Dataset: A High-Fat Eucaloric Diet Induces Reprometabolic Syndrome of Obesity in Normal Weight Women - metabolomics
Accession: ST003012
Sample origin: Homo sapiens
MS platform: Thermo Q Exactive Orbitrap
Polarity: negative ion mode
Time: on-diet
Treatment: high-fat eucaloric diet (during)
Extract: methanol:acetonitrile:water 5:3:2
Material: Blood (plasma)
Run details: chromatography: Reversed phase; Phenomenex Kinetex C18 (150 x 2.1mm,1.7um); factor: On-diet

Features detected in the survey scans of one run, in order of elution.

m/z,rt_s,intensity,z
89.020,39,9.7e4,-
424.032,39,9.5e4,-
347.108,39,9.3e4,-
218.067,39,7.9e4,-
97.028,39,7.2e4,-
461.085,39,7.2e4,-
488.035,39,7.1e4,-
261.059,39,7.1e4,-
99.044,39,6.9e4,-
279.981,39,6.3e4,-
321.081,39,6.3e4,-
296.992,39,6.1e4,-
261.979,39,5.3e4,-
464.058,39,4.9e4,-
405.048,39,4.7e4,-
232.047,39,4.3e4,-
207.051,39,4.1e4,-
253.056,39,3.8e4,-
200.053,39,3.7e4,-
272.066,39,3.6e4,-
107.034,39,3.4e4,-
242.052,39,2.9e4,-
181.000,39,2.6e4,-
69.016,39,2.4e4,-
102.055,39,4.3e5,-
381.102,39,8.8e4,-
151.060,39,8.3e4,-
217.047,39,7.0e4,-
157.036,39,6.4e4,-
341.109,39,6.1e4,-
139.000,39,3.0e4,-
340.162,39,1.5e5,-
306.167,39,1.4e5,-
366.109,39,1.0e5,-
124.014,39,5.9e4,-
132.065,39,4.2e4,-
367.106,40,3.5e5,1
151.039,40,3.2e5,-
206.103,40,3.0e5,-
176.092,40,1.0e5,-
142.050,40,8.6e4,-
222.098,40,7.4e4,-
111.007,40,5.5e4,-
227.104,40,4.2e4,-
199.037,40,1.4e5,-
196.074,40,1.1e5,-
182.045,40,1.0e5,-
215.041,40,7.2e4,-
128.070,40,4.1e5,-
137.023,40,3.3e5,-
197.067,40,2.5e5,-
279.039,40,2.0e5,-
328.108,40,1.5e5,-
245.078,40,1.4e5,-
143.070,40,1.3e5,-
140.009,40,1.3e5,-
151.025,40,1.0e5,-
145.086,40,9.0e4,-
134.027,40,7.1e4,-
184.058,40,6.0e4,-
280.141,40,5.8e4,-
153.030,40,4.0e4,-
144.066,40,3.8e4,-
135.044,40,3.2e4,-
171.077,40,2.7e4,-
304.000,41,2.0e5,-
159.102,41,1.7e5,-
171.102,41,1.7e5,-
310.151,41,1.7e5,-
157.086,41,1.6e5,-
160.892,41,1.4e5,-
285.003,41,1.2e5,1
159.893,41,1.2e5,-
156.894,41,1.1e5,-
331.995,41,1.1e5,-
202.048,41,1.1e5,-
334.126,41,8.5e4,-
198.075,41,7.6e4,-
403.069,41,7.1e4,-
161.893,41,7.0e4,-
238.025,41,6.5e4,-
150.039,41,6.1e4,-
118.898,41,5.1e4,-
205.052,41,4.6e4,-
134.046,41,4.6e4,-
93.000,41,4.2e4,-
161.038,41,4.1e4,-
231.066,41,4.0e4,-
201.025,41,3.9e4,-
128.971,41,3.9e4,-
221.082,41,3.8e4,-
164.038,41,3.6e4,-
155.070,41,3.6e4,-
153.066,41,3.6e4,-
171.946,41,3.0e4,-
141.055,41,2.8e4,-
133.040,41,2.7e4,-
141.091,41,2.7e4,-
342.998,41,2.5e4,-
130.943,41,3.9e5,-
100.932,41,3.1e5,-
346.011,41,3.0e5,1
283.994,41,2.6e5,-
143.915,41,2.6e5,-
381.978,41,2.3e5,1
321.966,41,1.9e5,-
153.016,41,1.2e5,-
150.889,41,1.2e5,-
132.899,41,1.1e5,-
313.053,41,1.0e5,-
201.038,41,9.8e4,-
160.935,41,9.5e4,-
156.022,41,8.9e4,-
121.030,41,7.6e4,-
98.965,41,7.3e4,-
171.048,41,7.2e4,-
403.926,41,6.6e4,-
283.030,41,6.3e4,-
237.015,41,5.7e4,-
323.963,41,5.4e4,-
142.995,41,5.1e4,-
441.060,41,5.1e4,-
161.099,41,4.7e4,-
573.994,41,4.6e4,-
151.050,41,4.6e4,-
131.943,41,3.9e4,-
319.008,41,3.8e4,-
630.992,41,3.5e4,-
101.932,41,3.2e4,-
509.094,41,3.2e4,-
118.968,41,3.1e4,-
144.915,41,3.1e4,-
132.945,41,3.1e4,-
255.233,41,2.5e4,-
142.019,41,2.5e4,-
85.039,42,2.0e5,-
105.044,42,6.6e4,-
92.927,42,6.2e4,-
79.029,42,3.0e4,-
138.986,42,2.8e4,-
383.957,42,2.0e4,-
81.044,42,2.0e4,-
252.039,42,1.6e4,-
212.020,43,5.6e4,-
325.982,43,4.8e4,-
115.002,43,2.5e4,-
401.954,43,2.3e4,-
352.997,43,2.0e4,-
344.017,43,1.8e4,-
156.924,43,1.6e4,-
120.896,43,1.2e4,-
108.995,43,3.6e5,-
176.043,43,1.1e5,-
168.077,43,9.5e4,-
197.054,43,6.5e4,-
196.894,43,4.1e4,-
403.960,43,2.8e4,-
144.974,43,2.0e4,-
361.959,43,2.0e4,-
185.154,43,1.9e4,-
214.018,43,1.7e4,-
404.927,43,1.5e4,-
367.993,43,1.5e4,-
344.956,43,1.3e4,-
115.919,44,1.8e5,-
152.886,44,3.9e4,-
129.066,44,3.4e4,-
88.976,44,1.9e4,-
108.044,44,1.5e4,-
154.011,44,1.4e4,-
199.170,44,1.2e4,-
96.976,44,1.4e5,-
100.984,44,1.3e5,-
148.988,44,6.4e4,-
74.960,44,5.4e4,-
186.973,44,4.3e4,-
383.987,44,3.2e4,-
198.954,44,3.2e4,-
187.009,44,2.8e4,-
118.950,44,2.7e4,-
369.983,44,2.0e4,-
76.957,44,2.0e4,-
109.995,44,2.0e4,-
138.889,44,1.9e4,-
214.939,44,1.7e4,-
176.883,44,1.6e4,-
127.977,44,1.6e4,-
404.968,44,1.3e4,-
134.888,44,1.3e4,-
174.886,44,3.9e4,-
316.890,44,2.6e4,-
210.921,44,1.8e4,-
218.852,44,1.6e4,-
351.013,44,1.3e4,-
160.061,45,5.3e4,-
217.854,45,5.1e4,-
461.965,45,2.0e4,-
77.968,45,1.5e4,-
236.992,45,1.3e4,-
293.980,45,1.1e4,-
